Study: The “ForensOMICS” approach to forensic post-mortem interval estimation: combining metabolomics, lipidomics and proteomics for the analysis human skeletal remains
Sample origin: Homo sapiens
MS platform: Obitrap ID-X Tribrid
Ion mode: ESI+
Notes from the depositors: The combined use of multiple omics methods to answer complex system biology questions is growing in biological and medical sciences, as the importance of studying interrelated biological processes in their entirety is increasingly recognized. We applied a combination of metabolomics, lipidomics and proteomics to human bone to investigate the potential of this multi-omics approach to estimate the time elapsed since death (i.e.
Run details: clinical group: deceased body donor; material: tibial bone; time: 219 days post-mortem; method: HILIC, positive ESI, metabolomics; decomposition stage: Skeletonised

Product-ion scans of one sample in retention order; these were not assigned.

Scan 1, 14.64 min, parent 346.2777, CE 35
vs, > 50 % | 75.026 93.036 304.230
s, 15–50 % | 107.003 117.073 189.954 286.220
m, 4–15 % | 73.976 109.053 217.022

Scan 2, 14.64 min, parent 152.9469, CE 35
vs, > 50 % | 55.080 61.888 88.990 102.021 107.000 108.044 130.017

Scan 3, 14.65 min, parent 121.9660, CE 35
vs, > 50 % | 62.929 93.057 94.065

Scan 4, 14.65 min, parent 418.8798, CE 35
vs, > 50 % | 71.085 149.023
s, 15–50 % | 111.941 166.056 282.903 350.893 398.189

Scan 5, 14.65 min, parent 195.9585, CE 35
vs, > 50 % | 73.028 81.998 89.059 179.100
s, 15–50 % | 84.104 86.864 90.911

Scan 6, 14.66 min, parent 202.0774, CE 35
vs, > 50 % | 202.077
m, 4–15 % | 102.091
w, ≤ 4 % | 144.968

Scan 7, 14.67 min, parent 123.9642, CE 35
vs, > 50 % | 51.982 80.049 104.947 112.039

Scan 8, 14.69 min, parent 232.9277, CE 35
vs, > 50 % | 53.059 101.912 137.974 166.006 215.080

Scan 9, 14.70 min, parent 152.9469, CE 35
vs, > 50 % | 88.990 107.000 108.044 126.055
s, 15–50 % | 50.939

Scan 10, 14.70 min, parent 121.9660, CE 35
vs, > 50 % | 62.929 80.049 94.065

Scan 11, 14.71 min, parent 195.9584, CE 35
vs, > 50 % | 73.028 118.058 139.994 166.924

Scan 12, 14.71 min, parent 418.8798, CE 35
vs, > 50 % | 71.085 90.976 149.023
s, 15–50 % | 71.920 85.101 220.195 282.905

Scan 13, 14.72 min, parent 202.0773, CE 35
vs, > 50 % | 202.077
m, 4–15 % | 150.158
w, ≤ 4 % | 61.020 61.967 70.008 114.035

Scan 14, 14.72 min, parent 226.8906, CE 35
vs, > 50 % | 100.112
s, 15–50 % | 55.054 91.867 93.070 123.955 167.949 171.070 180.958

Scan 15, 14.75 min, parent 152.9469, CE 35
vs, > 50 % | 102.022 108.044 126.054 130.016
s, 15–50 % | 81.069 88.990 90.965

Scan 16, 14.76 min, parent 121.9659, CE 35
vs, > 50 % | 62.929 93.057
s, 15–50 % | 63.080 80.049 94.065 121.966

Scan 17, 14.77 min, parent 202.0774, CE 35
vs, > 50 % | 202.077
m, 4–15 % | 107.060
w, ≤ 4 % | 52.977 85.901 88.897 90.887

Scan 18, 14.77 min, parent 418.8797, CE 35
vs, > 50 % | 149.023 282.905
s, 15–50 % | 71.085 75.034 78.045 90.976 97.970 118.021 203.094 322.152 350.892

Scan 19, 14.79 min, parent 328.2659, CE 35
vs, > 50 % | 93.036 98.984
s, 15–50 % | 75.026 89.059 117.073
m, 4–15 % | 96.878 131.154 133.866 156.893 233.921

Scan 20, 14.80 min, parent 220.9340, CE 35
vs, > 50 % | 90.976 173.457
s, 15–50 % | 57.060 80.773 163.380 173.467 213.455

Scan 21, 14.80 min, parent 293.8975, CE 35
vs, > 50 % | 173.464
s, 15–50 % | 61.190 80.080 115.107 121.481 134.470

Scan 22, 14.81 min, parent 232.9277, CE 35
vs, > 50 % | 173.456 173.465
s, 15–50 % | 55.891 56.887 62.661 77.444 87.779 90.852 98.077 103.834 222.711

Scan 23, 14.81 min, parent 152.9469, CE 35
vs, > 50 % | 80.049 102.022 107.000 108.044 118.098 130.016
s, 15–50 % | 61.011

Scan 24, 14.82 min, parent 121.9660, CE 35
vs, > 50 % | 57.969 62.929 81.025 93.057 94.065

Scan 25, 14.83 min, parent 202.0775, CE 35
vs, > 50 % | 202.077
m, 4–15 % | 102.091
w, ≤ 4 % | 55.057 87.910 189.047

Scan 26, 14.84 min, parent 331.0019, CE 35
vs, > 50 % | 98.984
m, 4–15 % | 80.019 84.987 102.009 124.022 127.867 136.862 137.128 142.114

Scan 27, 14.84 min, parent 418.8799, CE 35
vs, > 50 % | 71.085 90.976 149.023
s, 15–50 % | 123.878 145.053 151.972 155.191 158.947 282.904 320.369

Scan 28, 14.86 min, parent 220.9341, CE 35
vs, > 50 % | 90.976 173.462
s, 15–50 % | 54.355 55.168 68.169 69.305 70.677 86.694 90.112 115.731 123.673 129.714 197.927
m, 4–15 % | 61.867 61.869

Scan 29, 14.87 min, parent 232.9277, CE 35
vs, > 50 % | 173.461
s, 15–50 % | 60.940 71.224 78.222 81.502 91.474 92.382 110.268 174.079 206.604 214.684 219.943

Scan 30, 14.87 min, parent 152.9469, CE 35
vs, > 50 % | 102.022 107.000 108.044 130.016
s, 15–50 % | 56.959 74.921 78.963 83.117 88.990 112.095

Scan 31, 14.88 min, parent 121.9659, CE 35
vs, > 50 % | 62.929 94.065
s, 15–50 % | 58.911 80.049 93.057 112.106 115.972

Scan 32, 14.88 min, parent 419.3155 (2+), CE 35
vs, > 50 % | 147.357 149.023
s, 15–50 % | 90.976 127.617 147.340 147.348 147.366 147.375 154.315 173.458 173.464 181.536 229.295 257.834 257.905 282.904 346.223 350.891 353.892 365.596 389.094 442.914

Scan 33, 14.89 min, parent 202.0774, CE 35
vs, > 50 % | 202.077
w, ≤ 4 % | 81.096 113.895 120.958

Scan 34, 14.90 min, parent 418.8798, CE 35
vs, > 50 % | 149.023
s, 15–50 % | 71.085 79.060 90.976 282.904 335.688 350.892 377.983

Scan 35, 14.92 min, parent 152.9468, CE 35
vs, > 50 % | 88.990 102.022 107.000 108.044 130.017
s, 15–50 % | 62.014 80.049 126.055

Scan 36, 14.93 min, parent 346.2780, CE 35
vs, > 50 % | 75.026 93.036 304.230
s, 15–50 % | 117.073 286.220
m, 4–15 % | 121.040 133.170 162.842 279.958 343.833

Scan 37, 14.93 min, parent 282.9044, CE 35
vs, > 50 % | 89.059
s, 15–50 % | 63.929 84.959 90.044 90.099 167.105

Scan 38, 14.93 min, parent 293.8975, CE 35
vs, > 50 % | 173.460
s, 15–50 % | 59.346 63.167 94.697 97.152 159.637 204.260 256.759 258.504

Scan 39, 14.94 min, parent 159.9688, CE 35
vs, > 50 % | 68.099 92.052 92.065 93.036 105.932 107.966 136.042 147.082

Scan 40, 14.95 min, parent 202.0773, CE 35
vs, > 50 % | 202.077
w, ≤ 4 % | 72.965 102.091 117.872

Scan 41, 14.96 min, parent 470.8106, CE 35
vs, > 50 % | 87.043 290.011 296.852 308.807 318.790 342.329 368.778 441.879 467.115

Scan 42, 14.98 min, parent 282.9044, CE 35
vs, > 50 % | 89.059 133.085
s, 15–50 % | 62.918 232.927

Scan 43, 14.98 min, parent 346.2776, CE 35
vs, > 50 % | 75.026 93.036 304.230
s, 15–50 % | 117.072 286.219
m, 4–15 % | 85.057 143.066 162.190 171.208 184.037

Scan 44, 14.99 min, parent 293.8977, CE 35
vs, > 50 % | 90.485 98.347 100.418 173.460
s, 15–50 % | 58.679 81.681 91.249 91.784 113.343 239.292

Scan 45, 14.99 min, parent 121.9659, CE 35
vs, > 50 % | 62.929 93.057 94.065
s, 15–50 % | 56.064 104.132 105.070 105.975

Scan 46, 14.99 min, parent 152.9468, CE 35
vs, > 50 % | 102.022 107.000 108.044 126.055 130.016
s, 15–50 % | 53.932 58.027 80.049

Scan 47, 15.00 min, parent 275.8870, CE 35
vs, > 50 % | 173.460
s, 15–50 % | 64.661 73.155 74.826 84.960 110.333 118.197 178.663 192.910 268.353
